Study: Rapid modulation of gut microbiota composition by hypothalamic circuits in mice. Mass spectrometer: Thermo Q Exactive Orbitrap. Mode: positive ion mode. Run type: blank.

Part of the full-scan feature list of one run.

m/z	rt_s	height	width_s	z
156.102	906	2.3e4	107	-
162.112	906	1.6e4	26	-
80.026	906	1.3e4	42	-
142.061	906	1.3e4	29	-
262.897	913	2.8e4	87	-
278.861	913	2.3e4	39	-
94.065	913	2.2e4	210	-
246.924	913	2.0e4	61	-
185.961	913	1.6e4	19	-
102.080	913	1.5e4	32	-
142.939	916	3.2e5	80	-
183.965	916	3.0e5	77	-
164.920	916	2.5e5	77	-
227.916	916	1.4e5	90	-
69.045	916	1.3e5	64	-
158.912	916	8.1e4	90	-
262.888	916	7.8e4	39	-
180.894	916	6.6e4	187	-
207.159	916	4.0e4	358	-
284.869	916	3.5e4	35	-
144.988	916	3.3e4	80	-
261.908	916	3.2e4	77	-
166.014	916	2.8e4	74	-
252.977	916	2.6e4	55	-
105.046	916	2.3e4	36	-
196.017	916	2.3e4	90	-
275.857	916	2.3e4	26	-
300.880	916	2.3e4	71	-
354.896	916	2.2e4	29	-
188.128	916	2.2e4	32	-
310.850	916	2.0e4	16	-
171.138	916	1.6e4	78	-
132.055	916	1.6e4	48	-
300.843	916	1.5e4	26	-
133.028	916	1.5e4	26	-
137.082	916	1.1e4	26	-
134.063	919	1.5e5	87	1
83.081	919	1.4e5	42	-
80.050	919	1.0e5	400	-
234.947	919	5.6e4	64	-
273.861	919	4.9e4	77	-
257.933	919	4.8e4	80	-
294.227	919	4.0e4	110	-
292.905	919	3.8e4	84	-
275.973	919	3.6e4	55	-
81.050	919	2.0e4	29	-
144.066	919	1.7e4	120	-
238.027	919	1.6e4	113	-
126.077	919	1.5e4	123	-
369.847	919	1.5e4	19	-
133.061	919	1.4e4	22	-
335.851	919	1.3e4	19	-
170.117	919	1.3e4	13	-
83.075	922	1.9e4	58	-
302.934	922	1.7e4	61	-
83.041	929	1.1e5	26	-
89.071	929	9.0e4	45	-
319.924	929	2.2e4	90	-
67.037	929	1.7e4	35	-
110.522	929	1.6e4	52	-
243.899	929	1.5e4	42	-
156.065	929	1.5e4	35	-
219.944	929	1.5e4	61	-
89.060	929	1.5e4	19	-
158.081	929	1.5e4	42	-
249.898	932	9.4e4	138	-
137.983	932	6.3e4	77	-
283.890	932	5.1e4	71	-
334.875	932	4.3e4	180	-
100.072	932	3.9e4	100	-
243.890	932	3.9e4	90	-
265.872	932	3.8e4	87	-
105.039	932	2.7e4	77	-
350.849	932	2.1e4	151	-
419.852	932	1.9e4	32	-
174.082	932	1.5e4	32	-
207.951	932	1.4e4	29	-
107.070	932	1.4e4	13	-
166.086	932	1.4e4	26	-
97.968	932	1.3e4	32	-
327.840	932	1.3e4	39	-
82.065	932	1.3e4	61	-
224.185	935	4.5e4	738	-
123.100	935	2.3e4	145	-
232.912	935	2.2e4	45	-
144.934	935	2.1e4	100	-
200.972	935	1.8e4	106	-
251.879	935	1.7e4	26	-
167.081	935	1.1e4	23	-
213.160	935	1.1e4	19	-
83.040	938	1.3e5	16	-
82.053	938	5.4e4	35	-
205.947	938	2.6e4	71	-
224.988	938	1.9e4	32	-
226.975	938	1.6e4	35	-
61.048	938	1.1e4	26	-
222.112	942	1.3e4	42	-
208.082	945	1.1e4	45	-
136.062	948	8.0e4	64	-
152.118	948	2.5e4	35	-
115.123	948	2.1e4	161	-
223.884	948	1.9e4	26	-
112.112	948	1.7e4	29	-
86.071	948	1.1e4	16	-
223.988	951	2.1e5	151	-
313.928	951	2.9e4	126	-
178.991	951	1.8e4	84	-
133.061	951	1.3e4	42	-
238.004	955	1.9e4	42	-
253.897	955	1.8e4	22	-
119.090	955	1.8e4	51	-
275.858	955	1.7e4	29	-
161.092	955	1.6e4	55	-
327.201	955	1.5e4	35	-
125.986	955	1.5e4	39	-
121.059	955	1.4e4	32	-
311.913	955	1.4e4	35	-
96.064	958	3.2e5	22	-
267.172	958	4.8e4	97	-
158.922	958	3.0e4	457	-
81.051	958	2.0e4	74	-
233.971	958	1.9e4	22	-
250.178	958	1.9e4	38	-
153.066	958	1.9e4	39	-
312.893	958	1.8e4	84	-
338.253	958	1.3e4	35	-
75.102	958	1.3e4	58	-
81.025	961	4.8e4	148	-
100.072	961	3.4e4	32	-
234.956	961	3.2e4	64	-
83.068	961	2.5e4	19	-
157.108	961	2.3e4	165	-
261.917	961	1.8e4	42	-
299.912	961	1.7e4	26	-
203.971	961	1.6e4	110	-
80.026	961	1.6e4	39	-
419.852	961	1.5e4	35	-
265.104	961	1.5e4	61	-
301.205	961	1.4e4	39	-
211.946	961	1.4e4	35	-
150.128	964	1.7e4	106	-
137.107	964	1.4e4	39	-
82.053	967	5.4e4	13	-
102.034	967	1.4e4	26	-
80.045	967	1.1e4	77	-
236.222	971	3.8e4	84	-
154.123	971	1.7e4	55	-
100.050	971	1.5e4	45	-
133.079	971	1.2e4	22	-
136.062	974	7.6e4	32	-
222.954	974	3.8e4	74	-
144.988	974	3.3e4	81	-
233.913	974	2.2e4	177	-
153.065	974	1.5e4	29	-
251.956	974	1.4e4	26	-
202.123	974	1.3e4	19	-
222.112	977	1.4e4	23	-
82.050	980	1.2e4	19	-
156.077	987	3.3e4	109	-
184.003	990	1.5e4	74	-
100.050	990	1.4e4	42	-
148.060	996	1.4e4	23	-
82.053	1000	4.4e4	19	-
156.065	1000	1.5e4	39	-
96.064	1003	2.8e5	29	-
170.129	1003	1.8e4	116	-
135.067	1003	1.8e4	65	-
521.336	1003	1.6e4	155	-
140.071	1003	1.3e4	26	-
83.041	1006	4.8e4	19	-
174.082	1006	2.0e4	87	-
64.014	1006	1.9e4	29	-
83.076	1006	1.9e4	52	-
114.128	1006	1.6e4	45	-
419.852	1006	1.5e4	35	-
83.040	1013	1.4e5	42	-
222.112	1013	2.0e4	45	-
144.175	1013	1.8e4	71	-
107.070	1013	1.7e4	52	-
183.010	1013	1.7e4	32	-
171.138	1013	1.7e4	16	-
219.195	1013	1.6e4	45	-
311.913	1013	1.4e4	48	-
299.912	1013	1.4e4	32	-
133.105	1013	1.3e4	58	-
101.079	1016	2.3e5	97	-
98.096	1016	3.0e4	390	-
169.977	1016	2.0e4	145	-
225.015	1016	1.9e4	32	-
184.933	1016	1.9e4	26	-
159.076	1016	1.7e4	32	-
128.090	1016	1.5e4	13	-
301.885	1016	1.4e4	145	-
82.053	1019	5.1e4	16	-
64.018	1019	1.8e4	42	-
119.090	1019	1.5e4	68	-
164.143	1019	1.2e4	39	-
100.102	1019	1.2e4	48	-
91.058	1019	1.2e4	48	-
75.102	1019	1.1e4	29	-
219.944	1022	1.9e4	68	-
142.026	1022	1.8e4	64	-
80.993	1022	1.6e4	106	-
80.026	1022	1.6e4	42	-
183.975	1025	4.0e4	303	-
89.060	1025	2.0e4	97	-
94.065	1025	2.0e4	119	-
312.903	1025	1.7e4	64	-
251.956	1025	1.1e4	19	-
158.964	1029	1.1e5	409	-
223.884	1029	1.8e4	39	-
157.108	1029	1.7e4	68	-
608.384	1029	1.6e4	58	-
211.946	1029	1.3e4	16	-
81.048	1032	9.5e4	16	-
89.071	1032	9.2e4	155	-
136.062	1032	7.6e4	42	-
202.123	1032	1.5e4	42	-
137.987	1032	1.2e4	16	-
152.118	1032	1.2e4	55	-
166.123	1032	1.2e4	45	-
83.081	1035	6.1e4	32	-
164.930	1035	4.0e4	564	-
103.050	1035	1.7e4	97	-
118.123	1035	1.6e4	45	-
83.063	1038	3.0e5	35	-
100.079	1038	2.6e4	29	-
137.107	1038	1.7e4	65	-
147.977	1038	1.6e4	84	-
212.095	1038	1.5e4	94	-
224.892	1038	1.5e4	35	-
161.018	1038	1.4e4	35	-
114.074	1041	1.0e4	26	-
259.915	1045	1.9e4	97	-
217.965	1048	1.8e4	68	-
83.073	1048	1.7e4	35	-
82.053	1051	4.9e4	29	-
144.175	1051	1.6e4	65	-
142.026	1054	1.8e4	119	-
183.897	1054	1.7e4	29	-
242.940	1054	1.5e4	55	-
261.917	1054	1.1e4	19	-
152.100	1054	9.7e3	26	-
196.126	1058	1.3e4	16	-
83.081	1061	1.4e5	87	-
81.064	1061	4.1e4	65	-
80.026	1061	1.4e4	55	-
205.947	1061	1.4e4	119	-
148.060	1061	1.2e4	39	-
133.086	1061	1.1e4	26	-
100.102	1061	9.7e3	32	-
102.034	1064	1.5e4	36	-
327.201	1064	1.2e4	32	-
147.076	1064	1.1e4	26	-
96.064	1067	2.9e5	55	-
142.948	1067	1.4e5	603	-
136.062	1067	7.3e4	35	-
100.072	1067	3.2e4	113	-
237.020	1067	1.6e4	55	-
153.065	1067	1.5e4	77	-
338.874	1067	1.5e4	42	-
158.948	1067	1.3e4	39	-
82.053	1070	4.7e4	23	-
168.102	1070	1.4e4	74	-
133.061	1070	1.3e4	58	-
167.082	1070	1.2e4	23	-
216.923	1074	1.7e4	74	-
232.170	1077	1.2e4	29	-
122.059	1077	1.1e4	36	-
141.958	1084	7.0e4	39	-
252.900	1084	2.4e4	412	-
164.107	1084	2.0e4	628	-
102.080	1084	1.4e4	42	-
180.159	1087	1.7e4	100	-
83.041	1090	1.0e5	39	-
61.029	1093	1.3e5	94	-
81.065	1093	3.5e4	48	-
190.020	1093	1.7e4	39	-
251.956	1093	1.5e4	52	-
238.027	1093	1.5e4	42	-
100.049	1093	1.2e4	81	-
74.100	1093	1.1e4	13	-
123.941	1096	2.4e5	355	-
136.062	1096	7.2e4	29	-
201.073	1096	2.9e4	184	-
106.951	1096	2.3e4	200	-
304.175	1096	1.8e4	84	-
193.143	1096	1.6e4	84	-
167.998	1096	1.6e4	77	-
120.102	1100	2.8e5	13	-
103.087	1100	1.8e5	13	-
69.045	1100	1.6e5	190	-
106.086	1100	1.6e5	13	-
145.097	1100	1.4e5	13	-
157.097	1100	1.3e5	13	-
62.060	1100	1.2e5	13	-
119.081	1100	1.1e5	13	-
83.081	1100	9.8e4	45	-
133.097	1100	9.6e4	16	-
130.097	1100	7.6e4	13	-
102.066	1100	7.5e4	16	-
171.113	1100	7.2e4	13	-
134.081	1100	7.1e4	16	-
92.071	1100	6.3e4	16	-
131.118	1100	5.9e4	13	-
146.092	1100	5.9e4	13	-
87.092	1100	5.6e4	16	-
144.988	1100	5.3e4	58	-
155.118	1100	5.0e4	16	-
144.976	1100	4.5e4	97	-
161.092	1100	4.3e4	32	-
173.128	1100	3.3e4	29	-
157.108	1100	3.1e4	16	-
170.129	1100	2.7e4	35	-
132.085	1100	2.0e4	45	-
119.090	1100	1.9e4	106	-
144.066	1100	1.6e4	145	-
148.961	1100	1.5e4	23	-
172.169	1100	1.2e4	42	-
83.081	1103	1.2e5	65	-
72.044	1103	2.7e4	374	-
312.894	1103	1.5e4	52	-
124.059	1106	1.8e4	45	-
138.953	1106	1.2e4	42	-
158.096	1109	1.9e5	819	-
136.062	1109	7.9e4	13	-
82.053	1109	4.8e4	32	-
81.042	1112	1.0e5	55	-
171.063	1112	1.4e4	42	-
211.952	1116	1.6e4	16	-
153.011	1116	1.4e4	52	-
74.114	1119	1.6e4	158	-
100.102	1119	1.2e4	74	-
82.053	1122	3.6e4	16	-
196.017	1122	1.9e4	280	-
153.065	1122	1.8e4	61	-
351.854	1122	1.6e4	58	-
137.107	1122	1.4e4	55	-
94.065	1122	1.4e4	42	-
164.143	1122	1.4e4	42	-
65.013	1122	1.3e4	19	-
67.042	1125	2.8e5	16	-
96.064	1125	2.6e5	164	-
134.063	1125	1.9e5	71	-
136.062	1125	6.2e4	19	-
180.102	1125	1.9e4	71	-
313.928	1125	1.9e4	97	-
232.912	1125	1.6e4	177	-
197.980	1125	1.5e4	48	-
253.897	1125	1.4e4	93	-
83.046	1129	1.8e4	51	-
128.090	1129	1.7e4	29	-
100.051	1129	1.4e4	16	-
75.100	1132	1.9e5	13	-
157.170	1132	3.4e4	29	-
262.888	1132	1.3e4	42	-
319.924	1132	1.2e4	19	-
83.040	1135	1.2e5	13	-
223.884	1135	1.7e4	107	-
112.112	1135	1.6e4	106	-
166.123	1135	1.6e4	64	-
201.914	1135	1.2e4	26	-
67.042	1138	3.0e5	74	-
169.061	1138	4.7e4	306	-
240.144	1138	2.1e4	152	-
105.039	1138	2.0e4	35	-
136.062	1142	6.3e4	19	-
172.133	1142	3.6e4	564	-
95.024	1142	3.4e4	906	-
159.100	1142	2.5e4	235	-
126.055	1142	2.3e4	338	-
192.062	1142	1.5e4	22	-
108.068	1145	2.7e5	32	-
158.154	1145	1.2e5	632	-
165.112	1145	4.1e4	558	-
82.053	1145	4.0e4	16	-
228.232	1145	2.1e4	358	-
107.070	1145	1.4e4	51	-
133.105	1145	1.3e4	94	-
88.051	1145	1.1e4	39	-
152.118	1145	1.1e4	39	-
100.079	1148	3.2e4	97	-
156.065	1148	2.6e4	258	-
202.122	1148	1.7e4	32	-
208.081	1148	1.6e4	136	-
180.159	1148	1.5e4	29	-
112.062	1148	1.4e4	16	-
144.175	1148	1.2e4	23	-
61.029	1158	1.5e5	61	-
81.042	1158	9.7e4	87	-
140.107	1158	3.6e4	197	-
251.956	1158	1.7e4	35	-
159.124	1158	1.6e4	55	-
328.904	1158	1.6e4	29	-
131.043	1158	1.4e4	29	-
100.049	1158	1.4e4	77	-
102.080	1158	1.2e4	35	-
136.062	1161	5.9e4	16	-
166.086	1161	2.2e4	535	-
120.081	1161	2.0e4	564	-
